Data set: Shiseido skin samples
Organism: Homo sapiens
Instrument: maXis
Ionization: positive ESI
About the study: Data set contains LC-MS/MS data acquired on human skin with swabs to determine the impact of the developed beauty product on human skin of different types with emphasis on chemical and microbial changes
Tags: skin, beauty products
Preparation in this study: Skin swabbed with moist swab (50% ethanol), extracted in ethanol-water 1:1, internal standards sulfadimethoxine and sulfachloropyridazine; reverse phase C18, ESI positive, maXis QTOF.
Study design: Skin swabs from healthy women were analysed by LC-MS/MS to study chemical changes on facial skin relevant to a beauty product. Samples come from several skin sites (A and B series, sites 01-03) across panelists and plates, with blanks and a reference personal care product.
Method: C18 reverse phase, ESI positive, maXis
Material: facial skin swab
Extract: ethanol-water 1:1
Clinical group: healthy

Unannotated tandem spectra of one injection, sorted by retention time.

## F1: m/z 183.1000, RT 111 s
183.0987,100%; 159.9670,81%; 165.0869,27%; 177.9826,23%; 178.9808,18%;
165.1133,17%; 160.9708,16%; 115.9642,15%; 149.9933,14%; 174.9821,13%;
113.9629,11%; 165.0010,11%; 149.0948,10%; 142.9576,10%; 113.0571,7%

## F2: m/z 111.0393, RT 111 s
97.0281,100%; 107.5156,100%; 98.5124,81%; 90.0115,66%; 99.5337,63%;
91.5233,46%; 108.5378,44%; 89.5629,7%

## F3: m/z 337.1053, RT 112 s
337.1034,100%; 335.1660,50%; 102.0558,13%; 277.8993,11%; 335.3245,10%;
217.1021,10%; 317.1732,10%; 208.0548,9%; 207.0583,9%; 312.9073,9%;
191.0242,8%; 331.3975,8%; 326.9190,7%; 303.1863,6%; 232.9364,6%;
308.9201,2%

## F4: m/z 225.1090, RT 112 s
225.1083,100%; 184.0359,26%; 195.1328,24%; 207.0567,22%; 159.9637,19%;
182.9867,16%; 140.0467,15%; 202.9644,11%; 191.1546,9%; 209.9772,4%

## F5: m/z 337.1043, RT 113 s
337.1020,100%; 335.1650,24%; 165.9894,10%; 245.8547,10%; 218.9895,10%;
176.0674,9%; 233.0214,8%; 110.0560,8%; 313.0464,8%; 335.2069,7%;
168.9520,7%; 163.0424,6%; 225.1099,6%; 308.9028,6%; 311.9233,5%;
236.8693,5%; 219.1408,2%

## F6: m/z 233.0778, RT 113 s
233.0744,100%; 198.9325,14%; 192.8436,7%; 168.0051,3%; 192.9129,3%;
193.0301,3%

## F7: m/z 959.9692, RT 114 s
959.9672,100%; 559.8940,16%; 553.3403,13%; 940.9892,13%; 468.7436,12%;
957.9896,11%; 762.8186,10%; 712.0544,9%; 765.8729,9%; 167.0419,9%;
473.5382,9%; 575.4070,9%; 570.9214,9%; 742.7197,8%; 769.9725,8%;
430.3825,8%; 662.0294,7%; 581.2728,7%; 772.9013,7%; 177.0621,6%;
855.3386,6%; 901.9990,5%; 608.8427,5%; 424.4659,4%

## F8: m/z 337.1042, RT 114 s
337.1052,100%; 335.1688,66%; 301.9873,14%; 294.9125,14%; 225.1224,13%;
240.0213,12%; 292.0949,10%; 303.2418,10%; 335.2391,10%; 224.9348,9%;
335.2073,9%; 319.3828,8%; 335.2639,7%; 313.0715,7%; 241.0074,3%;
308.2071,3%; 176.9365,3%; 223.1011,3%

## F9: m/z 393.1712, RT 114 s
393.1723,100%; 369.0970,17%; 144.0861,15%; 197.1201,11%; 271.0483,10%;
98.0341,9%; 287.0710,9%; 240.9971,9%; 259.0043,9%; 303.0827,9%;
372.4170,8%; 374.9121,8%; 370.9392,7%; 353.0940,7%; 363.0218,7%;
274.8895,7%; 243.1510,6%; 368.9040,6%; 376.0667,5%; 230.9846,3%;
206.1458,1%

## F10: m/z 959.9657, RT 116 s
959.9701,100%; 958.0359,22%; 442.4824,17%; 623.2256,14%; 941.0023,13%;
674.0914,11%; 804.6262,11%; 713.3157,10%; 714.9531,9%; 497.8645,9%;
775.9657,8%; 453.9406,8%; 498.8899,8%; 750.9517,8%; 807.8129,7%;
753.9088,7%; 598.7867,7%; 565.9594,6%; 684.7952,6%; 712.9191,6%;
691.9457,6%; 592.8137,5%; 946.3397,5%; 796.8148,5%; 554.6938,3%;
848.9974,3%; 707.0218,2%

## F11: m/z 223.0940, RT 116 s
223.0925,100%; 97.0632,20%; 182.0815,19%; 192.0459,17%; 205.0840,15%;
174.0250,15%; 181.0184,14%; 159.9714,14%; 206.9850,12%; 151.0335,12%;
205.9948,11%; 139.0470,10%; 206.9672,10%

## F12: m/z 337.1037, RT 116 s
335.1631,100%; 337.1023,88%; 223.0966,19%; 252.0506,17%; 137.1396,14%;
281.8982,13%; 311.8870,13%; 319.8612,12%; 147.0478,11%; 330.0096,10%;
270.8802,10%; 317.8664,10%; 257.0693,9%; 230.1651,9%; 335.2577,9%;
284.0798,9%; 318.1200,8%; 209.0950,7%; 309.1379,4%; 254.8738,4%;
335.2958,3%

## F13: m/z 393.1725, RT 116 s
393.1688,100%; 257.0597,15%; 176.0225,15%; 299.1529,15%; 303.0811,14%;
345.9990,14%; 332.1132,14%; 259.0068,13%; 167.0397,12%; 328.0666,11%;
206.0880,11%; 242.0352,9%; 255.0842,9%; 349.1488,9%; 241.0107,9%;
372.9110,9%; 232.0770,7%; 293.1771,5%

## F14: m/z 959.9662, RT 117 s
959.9683,100%; 957.9938,14%; 502.1340,10%; 731.1376,9%; 559.8610,9%;
611.4951,8%; 267.1162,7%; 629.7416,7%; 610.9968,7%; 644.8986,7%;
672.9975,6%; 828.5013,6%; 923.0624,6%; 493.1270,6%; 618.8000,6%;
497.9069,5%; 713.6990,5%; 388.2368,5%; 902.0057,5%; 724.7133,4%;
833.8472,4%; 943.9824,4%; 901.3633,4%; 400.2710,4%; 922.9950,3%;
880.8101,3%; 400.3564,2%; 944.6234,2%; 569.4499,1%

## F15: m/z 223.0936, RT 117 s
223.0935,100%; 129.1040,9%; 172.1229,7%; 183.9515,6%; 121.0970,5%;
153.0264,5%; 195.1109,4%; 159.9682,4%; 203.0539,3%; 207.1361,1%

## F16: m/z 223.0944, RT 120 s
223.0930,100%; 141.0542,10%; 206.9753,8%; 177.1095,7%; 215.0560,7%;
207.1033,6%; 209.0098,6%; 116.0501,6%; 181.0469,5%

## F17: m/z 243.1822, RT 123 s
243.1833,100%; 102.0918,68%; 192.0354,24%; 95.0481,22%; 197.0223,20%;
128.1062,16%; 183.1033,16%; 183.1184,14%; 123.1218,12%; 123.1376,12%;
165.0982,11%; 153.0258,9%; 175.0423,5%

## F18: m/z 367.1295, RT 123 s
321.1227,100%; 277.0968,23%; 207.0546,16%; 322.1304,15%; 251.0790,12%;
278.0936,7%; 189.0395,7%; 118.0853,5%; 183.1448,5%; 252.1286,5%;
212.1047,5%; 166.0873,4%; 233.0688,4%; 110.0752,4%; 183.1036,4%;
365.1396,4%; 234.0708,4%; 180.9917,4%; 279.0984,3%; 275.0776,3%;
140.0706,3%; 259.0827,3%; 322.0812,3%; 201.0876,3%; 323.1331,3%;
348.1840,3%; 321.1913,3%; 322.1746,2%; 242.9236,2%

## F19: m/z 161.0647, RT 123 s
161.0655,100%; 139.0513,21%; 84.9607,15%; 141.9601,9%; 126.0424,9%;
118.0506,9%; 100.9912,9%; 139.1224,8%; 108.9575,7%; 126.0018,6%;
102.9677,6%; 142.9614,6%; 131.9743,5%

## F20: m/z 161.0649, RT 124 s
161.0650,100%; 139.0521,36%; 125.9879,10%; 126.0445,10%; 130.0459,8%;
84.9611,7%; 137.0117,6%; 100.9915,6%; 141.9536,5%; 120.9813,5%;
98.9757,5%; 145.0172,4%

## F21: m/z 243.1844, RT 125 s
243.1831,100%; 102.0927,46%; 181.0574,15%; 225.1456,14%; 207.1385,12%;
132.1087,12%; 86.0958,11%; 217.0163,11%; 184.1694,10%; 210.9730,9%;
190.9073,8%; 224.0968,8%; 224.1708,8%; 241.0877,8%; 193.0141,6%;
151.0397,5%

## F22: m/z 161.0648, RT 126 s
161.0644,100%; 139.0510,27%; 84.9582,10%; 126.0489,5%; 143.9980,4%;
135.0374,4%; 145.0166,4%; 102.9706,2%

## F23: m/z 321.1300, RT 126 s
321.1302,100%; 319.1347,15%; 233.0700,15%; 221.0806,13%; 303.0709,12%;
123.1178,12%; 305.0593,12%; 279.1793,11%; 302.2201,11%; 252.1834,9%;
201.0065,8%; 319.1786,8%; 249.9407,8%; 220.9013,8%; 261.1377,8%;
155.0742,8%; 209.0491,7%; 132.0787,6%

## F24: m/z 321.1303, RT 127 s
321.1315,100%; 319.1368,14%; 187.0896,8%; 223.9515,7%; 163.1119,7%;
314.0030,7%; 113.1301,7%; 296.9264,6%; 266.9471,6%; 259.1098,5%;
261.1286,5%; 189.0746,4%; 207.0533,4%; 319.1981,4%; 243.1144,4%;
275.0943,4%; 205.0994,3%

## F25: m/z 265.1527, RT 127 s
265.1514,100%; 120.0793,43%; 203.1055,26%; 217.0516,24%; 166.0865,23%;
207.0898,21%; 238.1893,15%; 168.0934,14%; 116.9841,10%; 226.9617,10%;
249.1504,8%

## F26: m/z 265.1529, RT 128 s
265.1552,100%; 120.0788,27%; 166.0910,22%; 230.9354,21%; 221.0796,19%;
213.9251,19%; 229.1821,18%; 179.0756,18%; 220.9843,17%; 249.0697,15%;
163.0028,14%; 159.0931,13%; 254.8706,12%; 223.0883,7%; 263.1355,6%;
151.8151,3%

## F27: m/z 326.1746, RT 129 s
326.1734,100%; 230.0264,29%; 280.1749,26%; 211.1423,25%; 114.0968,24%;
304.9879,24%; 252.1149,22%; 224.1660,20%; 312.0832,19%; 234.0575,18%;
225.0157,16%; 313.0578,16%; 137.0591,14%; 307.0402,14%; 298.9195,13%;
241.0906,12%; 324.0890,8%; 101.0961,5%

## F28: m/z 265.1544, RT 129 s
265.1518,100%; 166.0844,40%; 116.0686,21%; 215.9097,16%; 179.0259,14%;
246.0525,13%; 232.0645,10%; 256.1291,10%; 248.0011,9%; 247.1352,9%;
83.0965,8%; 243.0979,8%; 241.9847,8%; 154.0581,7%; 250.9431,7%;
185.9010,7%; 120.0778,7%; 227.0638,7%; 121.0803,6%; 241.0819,6%;
203.0797,5%; 235.0453,5%; 135.0220,5%; 118.0184,4%; 205.0955,4%;
145.0480,4%; 172.8300,2%; 173.1281,2%; 135.0387,2%

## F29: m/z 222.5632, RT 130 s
159.9711,100%; 204.0493,59%; 116.0028,57%; 168.0358,57%; 172.1114,52%;
168.0242,51%; 185.0785,43%; 165.0294,7%

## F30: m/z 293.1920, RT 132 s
202.1062,100%; 247.0609,90%; 101.0231,72%; 87.0493,71%; 193.1350,61%;
250.9339,58%; 237.0984,51%; 145.0506,45%; 223.1343,43%; 227.1387,42%;
291.2422,39%; 181.0838,38%; 183.0977,36%; 165.0699,35%; 276.0833,34%;
175.0284,17%; 239.8756,12%; 216.0535,7%

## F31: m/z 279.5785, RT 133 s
268.0717,100%; 259.0656,91%; 232.0585,83%; 219.0191,74%; 242.9257,55%;
170.0233,54%; 250.0860,54%; 185.0834,52%; 259.7415,49%; 145.0148,48%;
273.0649,47%; 189.0123,43%; 191.0651,42%; 258.9300,41%; 269.0743,39%;
215.8857,39%; 277.0780,39%; 137.0114,37%; 195.0609,35%; 257.0626,33%;
221.0791,31%; 187.0837,30%; 258.0036,28%; 261.0570,27%; 125.0133,27%;
265.0031,27%; 244.0356,25%; 203.0274,25%; 238.0304,25%; 197.2049,24%;
167.0689,23%; 262.9310,20%; 265.0400,20%; 195.0398,18%; 134.9957,18%

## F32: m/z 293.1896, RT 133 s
202.1074,100%; 155.1098,64%; 249.1433,57%; 162.0784,56%; 90.9801,51%;
159.1183,51%; 181.0797,50%; 258.0906,50%; 204.1199,50%; 275.0823,48%;
291.0838,44%; 257.0687,43%; 237.0798,42%; 241.1581,41%; 245.1501,37%;
199.1187,36%; 265.0726,30%; 233.0762,28%; 247.0802,9%

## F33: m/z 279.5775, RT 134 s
268.0663,100%; 185.0769,45%; 219.0631,42%; 232.0608,34%; 259.0652,33%;
186.0335,25%; 235.0920,23%; 208.0696,19%; 251.8995,17%; 228.0666,17%;
221.0573,16%; 264.0787,16%; 123.0394,15%; 269.0721,15%; 241.0631,15%;
198.1159,15%; 255.1792,14%; 187.0441,14%; 186.0824,14%; 219.0968,14%;
158.9962,13%; 263.1464,13%; 277.0829,13%; 253.0646,13%; 253.9232,13%;
221.0766,12%; 142.0635,12%; 167.0696,12%; 276.9201,12%; 219.0246,12%;
239.0907,12%; 268.2040,12%; 276.0312,12%; 191.0910,11%; 253.1077,9%;
210.9982,9%

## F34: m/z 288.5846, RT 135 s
268.0661,100%; 277.0783,72%; 183.0626,44%; 183.0005,39%; 234.9962,38%;
232.1716,34%; 189.1474,34%; 221.0815,33%; 109.0798,33%; 100.9715,31%;
223.0546,31%; 129.0999,30%; 167.0723,30%; 139.0389,29%; 257.1058,29%;
171.1142,28%; 129.1152,28%; 107.0657,26%; 206.8962,26%; 264.9082,26%;
185.0794,26%; 283.0600,26%; 190.0065,25%; 91.0508,23%; 229.7864,22%;
171.0630,22%; 238.9843,22%; 259.0404,21%; 279.0366,21%; 244.0671,20%;
157.1012,19%; 245.0215,19%; 259.0645,18%; 155.0746,17%; 195.1009,16%;
193.0484,13%

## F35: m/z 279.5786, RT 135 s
259.0647,100%; 268.0737,56%; 185.0827,54%; 277.0688,29%; 201.0108,28%;
165.0933,23%; 237.0216,22%; 210.0437,21%; 137.0640,20%; 170.0278,20%;
128.9825,18%; 223.0554,17%; 191.0294,17%; 236.9522,17%; 230.0625,16%;
157.0331,16%; 97.0300,15%; 170.0576,15%; 259.2150,15%; 205.0360,15%;
221.0242,15%; 221.0771,15%; 258.0549,14%; 153.0546,14%; 142.9999,14%;
197.0721,14%; 259.9633,13%; 260.0515,13%; 269.1977,13%; 276.0566,12%;
231.7651,12%; 239.0375,11%; 263.0939,11%; 177.0064,9%; 193.0881,9%;
209.9760,9%

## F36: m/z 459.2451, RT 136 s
259.1180,100%; 303.1498,45%; 153.0546,44%; 215.0938,43%; 427.2170,40%;
321.1555,26%; 171.0624,25%; 260.1233,20%; 242.1115,19%; 229.1070,18%;
195.1234,17%; 133.0871,17%; 197.0817,17%; 151.0966,14%; 137.0604,14%;
384.0786,13%; 448.2546,13%; 401.3792,12%; 173.0702,11%; 129.0570,10%;
249.1316,10%; 287.8502,10%; 328.2024,10%; 264.0814,10%; 373.9542,10%;
317.9101,9%; 114.0868,9%; 205.1036,9%; 417.2332,9%; 343.1116,9%;
185.0829,9%; 241.1002,9%; 152.0943,9%; 285.1348,9%; 370.8495,9%;
396.1083,9%

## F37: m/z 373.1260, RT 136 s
373.1294,100%; 357.2090,71%; 280.1534,33%; 153.0625,26%; 221.0525,23%;
270.0719,23%; 351.1566,23%; 369.1624,21%; 155.1143,16%; 303.1794,15%;
257.1603,15%; 317.1355,12%; 267.0932,5%; 199.1357,5%

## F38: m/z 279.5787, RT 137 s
268.0713,100%; 185.0822,85%; 259.0689,84%; 277.0794,65%; 183.0653,32%;
211.0561,24%; 223.0647,18%; 202.0479,17%; 237.0319,16%; 223.1003,16%;
258.0052,16%; 111.0454,15%; 207.0373,15%; 191.0668,15%; 153.0573,14%;
170.0630,13%; 184.0389,13%; 204.0751,12%; 260.0792,11%; 269.0550,11%;
203.0349,11%; 261.0210,11%; 117.0711,11%; 259.2046,11%; 269.0806,10%;
98.9747,10%; 151.0278,10%; 184.0732,10%; 244.9157,10%; 130.9977,9%;
197.0766,9%; 232.0973,9%; 178.9801,9%; 240.0853,9%; 245.0352,9%;
110.9909,9%

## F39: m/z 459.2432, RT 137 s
303.1459,100%; 215.0892,98%; 259.1209,89%; 151.0956,52%; 153.0563,44%;
327.2078,39%; 260.1290,39%; 171.0633,35%; 133.0813,34%; 99.0734,30%;
104.1058,25%; 141.0558,24%; 176.1029,24%; 132.1015,23%; 362.2064,23%;
197.0788,22%; 202.1231,22%; 413.0891,21%; 185.0868,20%; 387.1484,20%;
261.1513,20%; 438.8161,20%; 188.0432,19%; 97.0275,19%; 186.0733,19%;
195.1215,19%; 201.1217,18%; 330.1481,18%; 375.2342,18%; 428.2126,17%;
286.1227,17%; 391.7031,17%; 221.1362,17%; 216.1377,16%; 129.0509,16%;
301.1031,15%

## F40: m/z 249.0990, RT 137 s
249.1009,100%; 207.0587,22%; 233.0844,17%; 227.0866,14%; 126.0447,13%;
238.0762,13%; 148.0457,12%; 217.0919,12%; 197.0116,11%; 182.9389,10%;
144.0493,10%; 136.9904,9%; 227.9644,9%; 189.0446,8%; 159.0435,8%;
196.0707,8%; 240.1197,8%; 219.0197,7%; 174.0490,7%; 211.0720,7%;
131.0848,6%; 232.0376,5%; 144.1074,4%; 233.1576,2%
